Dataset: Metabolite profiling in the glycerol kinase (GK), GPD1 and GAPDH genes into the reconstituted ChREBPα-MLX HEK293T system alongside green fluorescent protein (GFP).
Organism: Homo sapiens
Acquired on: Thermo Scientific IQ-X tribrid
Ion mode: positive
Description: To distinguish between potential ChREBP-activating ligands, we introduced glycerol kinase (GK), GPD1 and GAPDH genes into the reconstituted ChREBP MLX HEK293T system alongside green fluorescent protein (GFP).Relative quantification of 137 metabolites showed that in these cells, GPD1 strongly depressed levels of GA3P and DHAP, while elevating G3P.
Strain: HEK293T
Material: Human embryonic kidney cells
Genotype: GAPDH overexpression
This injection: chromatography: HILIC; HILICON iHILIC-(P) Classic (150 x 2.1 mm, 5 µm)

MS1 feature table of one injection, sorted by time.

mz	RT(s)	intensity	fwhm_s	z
306.077	430	6.6e4	14	-
203.103	430	6.0e4	6	-
407.077	430	5.4e4	11	-
374.241	430	4.7e4	6	-
330.074	430	4.4e4	11	-
373.173	430	4.3e4	11	-
128.082	430	3.5e4	12	-
382.129	430	3.3e4	6	-
208.014	431	6.1e5	8	-
219.098	431	4.3e5	6	-
291.119	431	4.0e5	11	1
191.103	431	3.4e5	6	-
88.112	431	2.9e5	18	-
103.087	431	2.8e5	23	-
130.050	431	2.8e5	12	-
192.040	431	2.5e5	8	-
119.082	431	2.3e5	18	-
276.048	431	2.1e5	6	-
260.074	431	1.6e5	8	-
100.112	431	1.5e5	18	-
810.133	431	1.3e5	6	-
433.205	431	1.2e5	6	-
327.131	431	1.1e5	8	-
158.154	431	9.6e4	18	-
385.173	431	9.2e4	9	-
304.151	431	7.3e4	9	-
322.107	431	6.6e4	8	-
398.241	431	5.9e4	11	-
320.092	431	5.5e4	15	-
513.127	431	5.5e4	8	-
310.087	431	5.1e4	15	-
362.168	431	4.6e4	6	-
77.282	431	4.6e4	8	-
87.092	431	4.2e4	8	-
126.103	431	4.1e4	12	-
77.283	431	3.9e4	8	-
222.098	431	3.9e4	20	-
280.097	431	3.7e4	12	-
480.257	431	3.6e4	6	-
151.097	431	3.6e4	11	-
497.180	431	3.6e4	6	-
186.076	431	3.4e4	11	-
132.068	433	4.3e5	19	-
203.139	433	2.0e5	9	-
170.065	433	1.3e5	6	-
170.049	433	1.1e5	6	-
381.146	433	7.8e4	6	-
288.120	433	7.1e4	8	-
398.169	433	6.6e4	6	-
114.055	435	2.7e5	9	-
361.209	435	2.7e5	8	-
220.082	435	2.4e5	9	-
255.065	435	1.2e5	8	-
133.063	435	8.7e4	6	-
359.157	435	7.9e4	8	-
171.055	435	7.6e4	6	-
202.071	435	5.4e4	6	-
123.040	435	4.8e4	15	-
125.090	435	4.6e4	12	-
111.092	435	3.9e4	14	-
128.118	435	3.8e4	8	-
205.119	436	2.5e5	8	-
377.123	438	6.1e5	6	-
575.143	438	5.1e5	6	-
108.056	438	4.1e5	6	-
95.061	438	3.9e5	8	-
457.126	438	3.4e5	5	-
230.096	438	3.4e5	5	-
419.133	438	3.3e5	6	-
85.076	438	3.2e5	14	-
81.045	438	2.9e5	11	-
305.048	438	2.8e5	5	-
208.170	438	2.7e5	12	-
279.094	438	2.3e5	5	-
310.057	438	2.2e5	6	-
171.088	438	2.2e5	5	-
187.108	438	2.1e5	8	-
91.052	438	2.0e5	10	-
101.071	438	2.0e5	17	-
96.056	438	1.9e5	6	-
172.072	438	1.8e5	5	-
76.039	438	1.7e5	9	-
218.139	438	1.6e5	6	-
112.087	438	1.4e5	12	-
146.027	438	1.3e5	8	-
306.264	438	1.2e5	5	-
351.159	438	1.0e5	5	-
103.956	438	9.3e4	6	-
301.127	439	6.1e5	7	-
168.033	439	8.8e4	6	-
116.075	439	8.5e4	21	-
82.053	439	5.6e4	11	-
343.165	441	1.4e5	15	-
249.156	442	2.2e5	6	-
154.059	443	5.0e5	6	-
115.050	443	3.3e5	10	-
797.202	443	2.2e5	6	-
264.143	443	2.0e5	9	-
131.678	443	2.0e5	12	-
132.478	443	1.9e5	12	-
